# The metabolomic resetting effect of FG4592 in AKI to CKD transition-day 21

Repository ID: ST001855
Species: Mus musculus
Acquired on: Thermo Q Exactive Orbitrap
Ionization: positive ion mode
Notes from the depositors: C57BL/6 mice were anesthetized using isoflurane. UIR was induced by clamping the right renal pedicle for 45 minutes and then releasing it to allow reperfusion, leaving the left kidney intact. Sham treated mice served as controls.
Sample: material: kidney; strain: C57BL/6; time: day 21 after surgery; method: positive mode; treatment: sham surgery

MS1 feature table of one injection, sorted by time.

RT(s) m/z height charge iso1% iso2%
448 145.9 2.5e6 1 4 -
448 147.9 2.3e6 1 8 -
448 205.1 2.2e6 - - -
448 190.0 1.8e6 1 23 -
448 144.1 1.1e6 1 7 -
448 144.1 1.0e6 1 7 -
448 190.1 7.9e5 - - -
448 128.1 2.9e5 - - -
448 209.0 2.8e5 - - -
448 141.1 2.2e5 - - -
449 388.3 3.5e6 - - -
449 128.1 1.1e6 - - -
449 366.2 9.4e5 - - -
449 158.1 4.6e5 - - -
449 193.1 4.4e5 - - -
449 171.1 3.7e5 - - -
449 211.1 2.8e5 - - -
449 142.1 2.4e5 - - -
449 168.1 1.8e5 - - -
451 599.4 3.1e6 1 36 -
451 300.7 3.0e6 - - -
451 205.1 2.2e6 - - -
451 295.2 2.1e6 - - -
451 441.8 1.4e6 - - -
451 114.1 9.3e5 - - -
451 160.1 8.8e5 - - -
451 442.3 8.0e5 - - -
451 882.6 5.7e5 - - -
451 84.1 2.8e5 - - -
451 211.1 2.7e5 - - -
451 133.1 2.4e5 - - -
451 217.2 2.3e5 - - -
451 470.2 2.3e5 - - -
453 377.1 1.5e6 - - -
453 123.1 1.2e6 - - -
454 137.0 2.2e6 - - -
454 378.1 1.6e6 - - -
454 113.0 1.4e6 - - -
454 158.1 4.7e5 - - -
454 284.2 4.2e5 - - -
454 157.0 3.3e5 - - -
454 187.1 3.1e5 - - -
454 191.1 2.2e5 - - -
456 132.1 3.5e6 1 7 13
456 171.1 4.0e5 - - -
456 190.1 3.8e5 - - -
456 90.5 3.1e5 - - -
456 850.5 2.9e5 1 58 -
456 174.0 2.9e5 - - -
456 117.1 2.3e5 - - -
456 113.1 2.2e5 - - -
456 284.5 2.0e5 - - -
457 205.1 2.2e6 1 14 4
457 111.1 1.0e6 - - -
457 129.1 7.7e5 - - -
457 147.0 4.9e5 - - -
457 151.1 4.4e5 1 20 -
457 244.1 2.7e5 - - -
459 190.0 1.9e6 1 4 -
459 174.1 1.1e6 - - -
459 102.1 9.7e5 - - -
459 130.1 5.7e5 1 12 -
459 139.0 3.3e5 - - -
459 130.0 2.1e5 - - -
459 100.1 2.1e5 - - -
460 128.1 1.0e6 - - -
460 194.1 8.6e5 - - -
460 187.1 3.2e5 - - -
460 110.5 3.1e5 - - -
460 237.2 2.4e5 1 25 -
460 211.1 2.3e5 - - -
460 152.1 2.3e5 - - -
460 185.1 2.3e5 - - -
460 239.1 2.0e5 - - -
460 155.1 2.0e5 - - -
462 126.1 7.5e5 - - -
462 130.1 6.4e5 1 10 -
462 263.1 4.5e5 - - -
462 149.1 2.5e5 - - -
463 288.2 2.9e6 - - -
463 171.1 2.2e6 1 11 -
463 205.1 2.2e6 1 14 4
463 200.0 1.3e6 - - -
463 188.1 1.3e6 - - -
463 128.1 8.7e5 - - -
463 107.1 4.9e5 1 15 -
463 245.2 3.4e5 - - -
463 200.1 3.0e5 - - -
465 113.0 1.2e6 - - -
465 169.1 5.3e5 - - -
465 144.2 4.9e5 1 17 -
465 154.0 2.5e5 - - -
465 154.1 2.0e5 - - -
466 102.1 1.9e6 1 6 -
466 199.2 1.3e6 1 14 -
466 226.1 1.2e6 - - -
466 111.1 1.1e6 - - -
466 129.1 8.3e5 - - -
466 127.1 6.1e5 - - -
466 114.1 4.7e5 - - -
466 267.2 4.2e5 - - -
466 312.2 3.5e5 - - -
466 217.2 3.4e5 - - -
466 133.1 2.7e5 - - -
466 228.0 2.6e5 - - -
466 168.1 2.0e5 - - -
468 160.1 1.1e6 - - -
468 139.0 3.6e5 - - -
468 146.1 3.6e5 - - -
468 126.1 3.5e5 - - -
468 328.2 2.8e5 - - -
468 137.1 2.2e5 - - -
469 118.1 2.4e6 1 13 4
469 105.0 2.2e6 - - -
469 166.1 8.6e5 - - -
469 128.1 3.2e5 - - -
469 138.1 3.2e5 - - -
469 99.1 2.2e5 - - -
469 302.2 2.0e5 - - -
471 223.1 4.8e5 - - -
471 171.1 3.9e5 - - -
471 237.2 3.1e5 - - -
471 292.4 2.8e5 - - -
471 176.1 2.2e5 - - -
471 222.1 2.2e5 - - -
473 205.1 2.3e6 1 14 -
473 113.0 1.3e6 - - -
473 123.1 1.1e6 - - -
473 129.1 7.3e5 - - -
473 151.1 4.7e5 - - -
473 375.1 4.2e5 - - -
473 292.2 4.0e5 - - -
473 146.1 3.9e5 - - -
473 141.1 2.9e5 - - -
473 221.2 2.7e5 - - -
473 185.1 2.5e5 - - -
473 154.0 2.3e5 - - -
473 168.1 2.0e5 - - -
473 275.1 1.9e5 - - -
474 144.1 1.0e6 - - -
474 350.2 5.6e5 - - -
474 138.1 4.5e5 - - -
474 699.4 3.1e5 - - -
474 191.1 2.4e5 - - -
474 137.1 1.9e5 - - -
476 155.0 2.7e6 - - -
476 114.1 8.4e5 - - -
477 416.2 3.1e6 1 20 -
477 226.1 2.2e6 1 12 -
477 169.1 2.8e5 - - -
477 177.1 2.7e5 - - -
477 219.1 1.9e5 - - -
479 171.1 2.1e6 1 11 7
479 200.0 1.5e6 - - -
479 144.1 9.4e5 - - -
479 243.1 2.8e5 - - -
479 136.1 2.6e5 - - -
479 186.1 2.3e5 - - -
479 117.1 2.3e5 - - -
480 128.1 9.7e5 - - -
480 133.1 2.5e5 - - -
481 129.1 3.9e5 - - -
481 991.6 3.1e5 - - -
481 881.6 2.7e5 - - -
481 141.1 2.6e5 - - -
481 933.3 2.3e5 - - -
481 835.4 2.0e5 - - -
481 99.5 2.0e5 - - -
483 157.0 3.3e5 - - -
483 90.5 2.4e5 - - -
483 99.1 2.1e5 - - -
483 933.7 1.9e5 - - -
485 113.0 1.2e6 - - -
485 258.1 1.0e6 - - -
485 143.0 7.0e5 - - -
485 933.4 3.4e5 - - -
485 112.0 3.3e5 - - -
485 933.6 3.3e5 - - -
485 174.1 3.0e5 - - -
485 211.1 2.8e5 - - -
485 154.1 2.3e5 - - -
485 991.7 2.1e5 - - -
485 835.2 1.9e5 - - -
486 155.0 2.9e6 - - -
486 123.1 1.2e6 - - -
486 235.2 4.6e5 - - -
486 132.1 4.2e5 - - -
486 162.1 3.8e5 - - -
486 933.5 2.8e5 - - -
486 881.7 2.1e5 - - -
486 991.6 2.0e5 - - -
488 111.1 2.4e6 1 10 4
488 144.1 1.1e6 - - -
488 200.0 1.1e6 - - -
488 224.1 9.0e5 1 14 -
488 144.1 5.4e5 - - -
488 933.4 2.9e5 - - -
488 169.1 2.5e5 - - -
488 991.8 2.1e5 - - -
489 171.1 2.3e6 - - -
489 129.1 9.4e5 - - -
489 130.1 6.4e5 - - -
489 107.1 4.7e5 1 16 -
489 151.1 4.6e5 - - -
489 158.1 4.5e5 - - -
489 187.1 3.2e5 - - -
489 835.1 2.4e5 - - -
489 933.3 2.4e5 - - -
489 152.1 2.3e5 - - -
491 113.0 1.3e6 - - -
491 114.1 4.6e5 - - -
491 170.1 2.7e5 - - -
491 211.1 2.6e5 - - -
491 139.1 2.1e5 - - -
491 157.1 2.0e5 - - -
491 137.1 1.9e5 - - -
492 205.1 2.3e6 1 13 -
492 316.2 1.2e6 - - -
492 172.1 8.7e5 - - -
492 149.1 1.9e5 - - -
494 172.1 1.1e6 - - -
494 170.1 1.1e6 - - -
494 144.1 9.7e5 - - -
494 210.1 6.9e5 - - -
494 188.1 5.6e5 - - -
494 142.1 5.1e5 - - -
494 128.1 3.9e5 - - -
494 84.1 3.1e5 - - -
494 141.1 2.8e5 - - -
494 881.5 2.5e5 - - -
494 168.1 2.0e5 - - -
495 132.1 3.4e6 1 8 -
495 171.1 2.2e6 1 11 -
495 132.1 4.4e5 - - -
495 107.1 4.3e5 - - -
495 171.1 4.1e5 - - -
495 187.1 3.1e5 - - -
495 119.1 2.7e5 - - -
495 179.1 2.6e5 - - -
495 160.1 2.5e5 - - -
495 169.0 2.2e5 - - -
495 222.1 2.1e5 - - -
495 197.1 1.8e5 - - -
497 144.1 9.5e5 - - -
497 110.5 3.0e5 - - -
499 332.9 1.2e6 - - -
499 146.1 6.6e5 1 10 -
499 224.1 5.5e5 1 22 13
499 333.2 5.1e5 - - -
499 192.1 4.0e5 - - -
499 881.5 2.9e5 - - -
499 169.1 2.5e5 - - -
499 154.0 2.2e5 - - -
499 881.7 2.1e5 - - -
500 564.4 2.2e6 - - -
500 111.1 1.1e6 - - -
500 144.1 9.8e5 - - -
500 166.1 9.5e5 - - -
500 234.1 2.3e5 - - -
500 211.1 2.3e5 - - -
502 195.1 6.1e5 - - -
502 144.1 5.8e5 - - -
502 182.1 5.0e5 - - -
502 90.5 3.0e5 - - -
502 169.1 2.5e5 - - -
502 176.1 2.1e5 - - -
502 100.1 2.0e5 - - -
502 99.1 2.0e5 - - -
503 132.1 3.0e6 - - -
503 190.1 1.8e6 1 5 -
503 102.1 9.1e5 - - -
503 223.1 4.0e5 - - -
505 102.1 1.9e6 - - -
505 200.0 1.3e6 1 6 -
505 211.1 5.6e5 - - -
505 168.1 2.0e5 - - -
506 128.1 9.7e5 - - -
506 130.1 6.3e5 - - -
506 151.1 4.5e5 - - -
506 112.0 2.9e5 - - -
506 117.1 2.1e5 - - -
507 194.1 7.7e5 - - -
507 224.1 7.3e5 1 16 -
507 237.2 2.8e5 - - -
509 137.0 2.2e6 - - -
509 174.1 3.7e5 - - -
509 152.1 2.3e5 - - -
509 154.1 2.2e5 - - -
511 199.2 1.2e6 1 15 -
511 107.1 5.1e5 - - -
511 105.0 3.8e5 - - -
511 110.5 3.6e5 - - -
511 206.1 3.2e5 - - -
511 216.1 3.0e5 - - -
511 137.1 1.9e5 - - -
511 167.1 1.8e5 - - -
512 357.2 2.9e6 - - -
512 116.1 1.4e6 - - -
512 713.4 1.3e6 1 40 -
512 357.7 1.2e6 - - -
512 194.1 9.6e5 1 19 -
512 263.1 5.9e5 - - -
512 167.0 5.2e5 1 18 -
512 223.1 5.1e5 - - -
512 186.1 4.3e5 - - -
512 90.5 3.2e5 - - -
512 302.1 2.4e5 - - -
512 98.0 2.1e5 - - -
514 132.1 3.5e6 1 7 3
514 316.2 1.3e6 - - -
514 113.0 1.1e6 - - -
514 128.1 9.7e5 - - -
514 158.1 7.6e5 - - -
514 130.1 5.8e5 - - -
514 114.1 5.2e5 - - -
514 151.1 4.7e5 - - -
514 146.1 4.0e5 - - -
514 187.1 3.7e5 - - -
514 191.1 2.6e5 - - -
514 498.3 2.2e5 - - -
515 158.1 4.5e5 - - -
515 141.1 3.6e5 - - -
515 125.1 2.5e5 - - -
517 102.1 1.9e6 - - -
517 301.1 1.3e6 - - -
517 111.1 1.1e6 - - -
517 206.1 3.1e5 - - -
517 117.1 2.1e5 - - -
518 101.1 1.9e6 - - -
518 123.1 1.1e6 - - -
518 129.1 8.8e5 1 14 -
518 224.1 7.2e5 - - -
518 317.2 5.0e5 - - -
518 84.1 4.3e5 - - -
518 160.1 2.9e5 - - -
521 204.1 2.0e6 - - -
521 200.0 1.2e6 1 6 -
521 144.1 4.7e5 - - -
521 257.1 3.4e5 - - -
521 141.1 2.2e5 - - -
523 264.2 2.5e6 - - -
523 306.2 2.0e6 - - -
523 295.2 1.2e6 - - -
523 136.1 1.0e6 - - -
523 186.1 9.5e5 - - -
523 194.1 7.4e5 - - -
523 171.1 4.6e5 - - -
523 223.1 4.6e5 - - -
523 705.1 4.4e5 - - -
523 211.1 4.1e5 - - -
523 185.1 2.5e5 - - -
523 169.1 2.1e5 - - -
524 244.1 1.0e6 1 13 -
524 128.1 1.0e6 - - -
524 101.1 3.7e5 - - -
524 769.0 2.7e5 - - -
524 933.5 2.0e5 - - -
526 233.1 2.3e6 1 12 -
526 101.1 1.8e6 - - -
526 130.1 9.5e5 - - -
526 172.1 9.0e5 1 13 24
526 171.1 5.0e5 - - -
526 194.1 4.6e5 - - -
526 169.1 2.6e5 - - -
526 651.0 2.6e5 - - -
526 99.1 2.5e5 - - -
526 154.1 2.3e5 - - -
526 705.0 2.2e5 - - -
526 704.9 2.2e5 - - -
526 769.2 2.2e5 - - -
526 846.0 1.8e5 - - -
526 122.1 1.8e5 - - -
527 132.1 2.9e6 1 8 -
527 172.1 9.6e5 1 12 23
527 114.1 8.7e5 - - -
527 91.1 3.4e5 - - -
527 181.1 3.0e5 - - -
527 160.1 2.7e5 - - -
527 769.3 2.6e5 - - -
527 168.1 2.2e5 - - -
527 217.2 2.2e5 - - -
527 155.1 2.2e5 - - -
527 112.1 2.1e5 - - -
527 650.8 1.8e5 - - -
529 205.1 2.2e6 1 14 5
529 90.5 3.0e5 - - -
529 237.2 2.2e5 - - -
530 243.2 2.5e6 - - -
530 143.1 5.2e5 - - -
530 215.2 4.9e5 1 13 -
530 705.2 3.2e5 - - -
530 98.1 2.8e5 - - -
532 198.1 3.5e5 - - -
532 705.1 3.1e5 - - -
532 746.1 2.4e5 - - -
533 132.1 3.4e6 1 7 -
533 107.1 5.0e5 - - -
533 746.3 3.6e5 - - -
533 187.1 3.3e5 - - -
533 705.3 2.9e5 - - -
